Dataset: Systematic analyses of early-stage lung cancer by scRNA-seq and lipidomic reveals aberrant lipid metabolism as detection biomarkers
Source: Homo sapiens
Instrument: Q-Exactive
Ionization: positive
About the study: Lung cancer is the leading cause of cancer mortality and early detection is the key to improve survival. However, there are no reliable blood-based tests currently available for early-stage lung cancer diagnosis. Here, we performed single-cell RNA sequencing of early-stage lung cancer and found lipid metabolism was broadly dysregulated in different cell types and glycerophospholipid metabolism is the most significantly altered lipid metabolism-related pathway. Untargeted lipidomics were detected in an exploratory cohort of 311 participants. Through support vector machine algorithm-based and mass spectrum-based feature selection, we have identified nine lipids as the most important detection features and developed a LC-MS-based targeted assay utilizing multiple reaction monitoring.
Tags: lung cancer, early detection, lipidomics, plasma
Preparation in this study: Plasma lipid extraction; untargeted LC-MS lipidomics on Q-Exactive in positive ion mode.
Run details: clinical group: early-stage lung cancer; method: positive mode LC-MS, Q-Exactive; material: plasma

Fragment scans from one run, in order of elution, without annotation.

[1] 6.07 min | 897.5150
> 30 % at m/z 184.0738, 897.5086.
10–30 % at m/z 86.0972, 91.9287, 91.9339.
≤ 10 % at m/z 94.9247, 219.1755, 248.8503, 406.7166, 712.9934.

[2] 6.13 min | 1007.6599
> 30 % at m/z 86.0974, 184.0739.
10–30 % at m/z 91.9300, 125.0004, 219.1021, 259.1696, 1007.6486.
≤ 10 % at m/z 163.0395, 933.5768, 934.5839.

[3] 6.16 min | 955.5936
> 30 % at m/z 184.0739, 955.5955.
10–30 % at m/z 86.0972, 125.0000.
≤ 10 % at m/z 71.0737, 91.9312, 185.0773, 219.1750.

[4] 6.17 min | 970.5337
> 30 % at m/z 184.0739.
10–30 % at m/z 86.0973, 125.0002, 970.5312.
≤ 10 % at m/z 185.0769, 897.5121.

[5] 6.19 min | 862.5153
> 30 % at m/z 184.0739.
10–30 % at m/z 86.0972, 862.5132.
≤ 10 % at m/z 60.0817, 91.9277, 91.9337, 125.0005, 185.0776.

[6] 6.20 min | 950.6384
> 30 % at m/z 184.0740, 259.1696.
10–30 % at m/z 86.0972, 203.1069, 260.1732.
≤ 10 % at m/z 91.9296, 125.0005, 219.1752, 490.1807, 803.4755.

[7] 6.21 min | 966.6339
> 30 % at m/z 259.1697.
10–30 % at m/z 203.1071, 260.1733.
≤ 10 % at m/z 161.0965, 163.1122, 184.0739, 188.0835, 219.1750.

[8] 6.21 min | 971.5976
> 30 % at m/z 184.0739, 971.5837.
10–30 % at m/z 86.0974, 125.0003, 369.2043, 938.5906.
≤ 10 % at m/z 91.9293, 219.1751, 301.1792, 939.5956.

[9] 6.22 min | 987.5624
> 30 % at m/z 184.0739, 987.5678.
10–30 % at m/z 86.0973, 125.0003, 954.5555.
≤ 10 % at m/z 104.1076, 132.0623, 198.0895, 657.4936, 824.9996.

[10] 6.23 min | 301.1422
> 30 % at m/z 301.1419.
10–30 % at m/z 91.9294.
≤ 10 % at m/z 89.0606, 106.0656, 250.9937.

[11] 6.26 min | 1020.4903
> 30 % at m/z 184.0739.
10–30 % at m/z 86.0973, 125.0003, 1020.4860.
≤ 10 % at m/z 91.9327, 98.9852, 104.1075, 185.0773.

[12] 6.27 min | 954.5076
> 30 % at m/z 184.0739.
10–30 % at m/z 86.0973, 125.0003.
≤ 10 % at m/z 91.9288, 185.0777.

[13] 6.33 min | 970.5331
> 30 % at m/z 184.0739.
10–30 % at m/z 86.0973, 125.0003, 970.5352.
≤ 10 % at m/z 91.9324, 98.9850, 185.0775.

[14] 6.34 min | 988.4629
> 30 % at m/z 184.0740.
10–30 % at m/z 86.0972, 125.0008.
≤ 10 % at m/z 104.1076, 124.8694, 185.0772, 198.0899, 516.3299.

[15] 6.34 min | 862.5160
> 30 % at m/z 184.0739.
10–30 % at m/z 86.0972, 862.5143.
≤ 10 % at m/z 60.0818, 125.0003, 185.0774.

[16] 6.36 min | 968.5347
> 30 % at m/z 184.0737.
10–30 % at m/z 86.0972, 125.0004, 968.5354.
≤ 10 % at m/z 185.0771, 259.1698.

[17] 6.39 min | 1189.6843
> 30 % at m/z 1189.6830.
10–30 % at m/z 184.0737.
≤ 10 % at m/z 86.0975, 91.9293, 125.0004, 747.3787, 911.4655, 968.5336, 1161.6853, 1162.6851.

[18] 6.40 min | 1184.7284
> 30 % at m/z 259.1697.
10–30 % at m/z 203.1070, 260.1733.
≤ 10 % at m/z 91.9293, 184.0739, 188.0839.

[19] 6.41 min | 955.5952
> 30 % at m/z 184.0739, 955.5934.
10–30 % at m/z 86.0972.
≤ 10 % at m/z 91.9300, 125.0001, 219.1753, 301.1778, 369.2049, 443.2435, 677.4056.

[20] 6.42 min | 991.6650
> 30 % at m/z 184.0739.
10–30 % at m/z 86.0972, 125.0004.
≤ 10 % at m/z 71.0738, 91.9278, 91.9340, 104.1073, 185.0774, 243.0340, 699.5181.

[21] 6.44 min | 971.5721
> 30 % at m/z 184.0739, 971.5671.
10–30 % at m/z 86.0973, 125.0004, 897.5150.
≤ 10 % at m/z 91.9296, 107.9543, 185.0779, 858.4447, 898.5226.

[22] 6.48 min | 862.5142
> 30 % at m/z 184.0738.
10–30 % at m/z 86.0973, 862.5168.
≤ 10 % at m/z 60.0816, 125.0004, 185.0776.

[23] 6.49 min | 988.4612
> 30 % at m/z 184.0738.
10–30 % at m/z 86.0972, 125.0002, 988.4490.
≤ 10 % at m/z 91.9301, 185.0773.

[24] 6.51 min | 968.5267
> 30 % at m/z 184.0739.
10–30 % at m/z 86.0973, 125.0003, 968.5325.
≤ 10 % at m/z 71.0738, 104.1075, 185.0777, 259.1696, 260.1729.

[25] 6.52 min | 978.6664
> 30 % at m/z 184.0739, 259.1693.
10–30 % at m/z 86.0972, 125.0002.
≤ 10 % at m/z 71.0737, 185.0775, 203.1085, 260.1734, 685.5026, 686.5038.

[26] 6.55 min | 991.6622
> 30 % at m/z 184.0739.
10–30 % at m/z 86.0972, 91.9315, 125.0005.
≤ 10 % at m/z 104.1078, 185.0771, 699.5172, 991.6619.

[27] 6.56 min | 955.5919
> 30 % at m/z 184.0738, 955.5944.
10–30 % at m/z 86.0972, 125.0003.
≤ 10 % at m/z 185.0775, 219.1746, 259.1700, 301.1780, 369.2057, 677.4024.

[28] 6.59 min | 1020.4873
> 30 % at m/z 184.0739.
10–30 % at m/z 86.0972, 125.0003, 1020.4865.
≤ 10 % at m/z 71.0738, 91.9313, 98.9849, 104.1078, 185.0774.

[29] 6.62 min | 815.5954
> 30 % at m/z 341.2371, 359.2476, 457.2846.
10–30 % at m/z 323.2256, 342.2406.
≤ 10 % at m/z 184.0738, 397.2634, 415.2750, 458.2880, 663.5255.

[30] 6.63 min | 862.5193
> 30 % at m/z 184.0738.
10–30 % at m/z 86.0972, 862.5151.
≤ 10 % at m/z 60.0817, 125.0003, 185.0778.

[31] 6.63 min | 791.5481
> 30 % at m/z 341.2371.
10–30 % at m/z 323.2258, 342.2406, 359.2476, 415.2742.
≤ 10 % at m/z 184.0738, 397.2635, 433.2400, 681.5353, 755.5720.

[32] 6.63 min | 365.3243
> 30 % at m/z 365.3246.
10–30 % at m/z 99.0635.
≤ 10 % at m/z 63.0424, 81.0531, 91.9295, 291.2890, 324.1272, 347.3167.

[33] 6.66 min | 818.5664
> 30 % at m/z 341.2369, 359.2475, 460.2590.
10–30 % at m/z 323.2259, 342.2404.
≤ 10 % at m/z 149.0128, 193.9974, 360.2504, 397.2629, 461.2640.

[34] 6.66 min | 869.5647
> 30 % at m/z 341.2371, 359.2477, 511.2568.
10–30 % at m/z 184.0737, 323.2260, 342.2400, 397.2632, 512.2599.
≤ 10 % at m/z 398.2694, 415.2749.

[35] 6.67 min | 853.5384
> 30 % at m/z 341.2368, 495.2312.
10–30 % at m/z 149.0125, 184.0740, 228.9686, 246.9799, 323.2254, 359.2476, 496.2355.
≤ 10 % at m/z 131.0021.

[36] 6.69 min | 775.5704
> 30 % at m/z 151.0009, 361.2807, 399.2964.
10–30 % at m/z 133.0351, 169.0117, 343.2683, 362.2830, 400.2990, 665.5565, 739.5958.

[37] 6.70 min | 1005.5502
> 30 % at m/z 969.5712, 970.5739.
10–30 % at m/z 184.0737.
≤ 10 % at m/z 86.0972, 125.0003, 259.1697, 260.1723, 341.2376, 527.2603, 706.3646.

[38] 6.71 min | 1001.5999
> 30 % at m/z 259.1696, 643.2935.
10–30 % at m/z 184.0737, 644.2972.
≤ 10 % at m/z 86.0972, 203.1071, 260.1730, 381.2986.

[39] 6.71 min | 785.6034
> 30 % at m/z 161.0298, 361.2805, 399.2959, 427.2991.
10–30 % at m/z 91.9329, 133.0349, 184.0743, 400.2983, 428.2955, 665.5560.

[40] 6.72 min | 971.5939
> 30 % at m/z 184.0738.
10–30 % at m/z 86.0972, 125.0003, 897.5134, 971.5854.
≤ 10 % at m/z 91.9330, 185.0774, 219.1749, 613.4146, 898.5125.

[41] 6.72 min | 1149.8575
> 30 % at m/z 341.2368, 359.2478, 791.5485.
10–30 % at m/z 184.0738, 323.2260, 342.2409, 397.2632, 415.2737, 755.5726, 792.5501.

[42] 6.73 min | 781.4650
> 30 % at m/z 781.4668.
10–30 % at m/z 184.0743.
≤ 10 % at m/z 86.0973, 91.9284, 91.9336, 219.1763, 340.1013, 360.2447, 496.7067, 648.4078.

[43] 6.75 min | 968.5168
> 30 % at m/z 184.0738.
10–30 % at m/z 86.0972, 125.0003.
≤ 10 % at m/z 71.0738, 185.0772, 198.0892, 259.1697, 260.1746, 932.5468, 968.5219.

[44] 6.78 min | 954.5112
> 30 % at m/z 184.0738.
10–30 % at m/z 86.0972, 125.0003, 954.5148.
≤ 10 % at m/z 71.0738, 104.1075, 185.0774.

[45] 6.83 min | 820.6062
> 30 % at m/z 184.0739.
10–30 % at m/z 86.0972, 125.0001.
≤ 10 % at m/z 59.0613, 91.9321, 784.5817, 802.6003, 803.5978.

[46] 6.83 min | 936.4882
> 30 % at m/z 184.0739.
10–30 % at m/z 86.0972, 125.0003, 936.4923.
≤ 10 % at m/z 185.0778, 900.5100.

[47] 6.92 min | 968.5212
> 30 % at m/z 184.0738.
10–30 % at m/z 86.0972, 125.0003, 968.5243.
≤ 10 % at m/z 91.9333, 185.0766, 198.0904, 932.5361.

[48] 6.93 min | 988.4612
> 30 % at m/z 184.0739.
10–30 % at m/z 86.0973, 91.9289, 125.0005, 988.4625.
≤ 10 % at m/z 185.0778, 670.5981, 929.5093.

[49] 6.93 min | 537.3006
> 30 % at m/z 59.0614, 501.3227, 537.3002.
≤ 10 % at m/z 73.0292, 89.0606, 91.9282, 91.9338, 248.2229, 465.3463, 502.3230.

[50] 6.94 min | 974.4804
> 30 % at m/z 184.0738.
10–30 % at m/z 86.0972, 91.9331, 125.0004, 974.4769.
≤ 10 % at m/z 91.9270, 185.0776.

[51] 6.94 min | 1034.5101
> 30 % at m/z 184.0739.
10–30 % at m/z 86.0973, 125.0003, 1034.5057.
≤ 10 % at m/z 91.9320, 104.1074, 185.0774.

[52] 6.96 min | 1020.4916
> 30 % at m/z 184.0738.
10–30 % at m/z 86.0973, 125.0001, 1020.4955.
≤ 10 % at m/z 91.9300, 185.0772.

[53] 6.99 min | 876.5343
> 30 % at m/z 184.0740.
10–30 % at m/z 86.0972, 876.5319.
≤ 10 % at m/z 125.0004, 185.0773.

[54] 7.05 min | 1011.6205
> 30 % at m/z 184.0739, 219.1747, 1011.6200.
10–30 % at m/z 86.0972, 91.9312.
≤ 10 % at m/z 125.0004, 186.0161, 234.7540, 571.3154, 908.6448.

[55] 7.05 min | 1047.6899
> 30 % at m/z 184.0738.
10–30 % at m/z 86.0972, 125.0005.
≤ 10 % at m/z 91.9292, 276.9090, 305.8513, 872.8955.

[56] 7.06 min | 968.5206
> 30 % at m/z 184.0739.
10–30 % at m/z 86.0973, 125.0003, 968.5181.
≤ 10 % at m/z 185.0770, 932.5277.

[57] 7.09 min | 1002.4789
> 30 % at m/z 184.0738.
10–30 % at m/z 86.0972, 125.0002, 198.0898, 1002.4755.
≤ 10 % at m/z 71.0738, 91.9286, 104.1077, 139.0160, 185.0787.

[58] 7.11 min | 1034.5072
> 30 % at m/z 184.0739.
10–30 % at m/z 86.0972, 125.0002, 1034.5054.
≤ 10 % at m/z 91.9292, 185.0773.

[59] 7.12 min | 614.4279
> 30 % at m/z 179.0705, 193.0866, 239.0918.
10–30 % at m/z 59.0613, 221.0809.
≤ 10 % at m/z 67.0550, 91.9280, 91.9343, 194.0896, 240.0954.

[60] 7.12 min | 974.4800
> 30 % at m/z 184.0738.
10–30 % at m/z 86.0972, 125.0002, 974.4859.
≤ 10 % at m/z 185.0773.
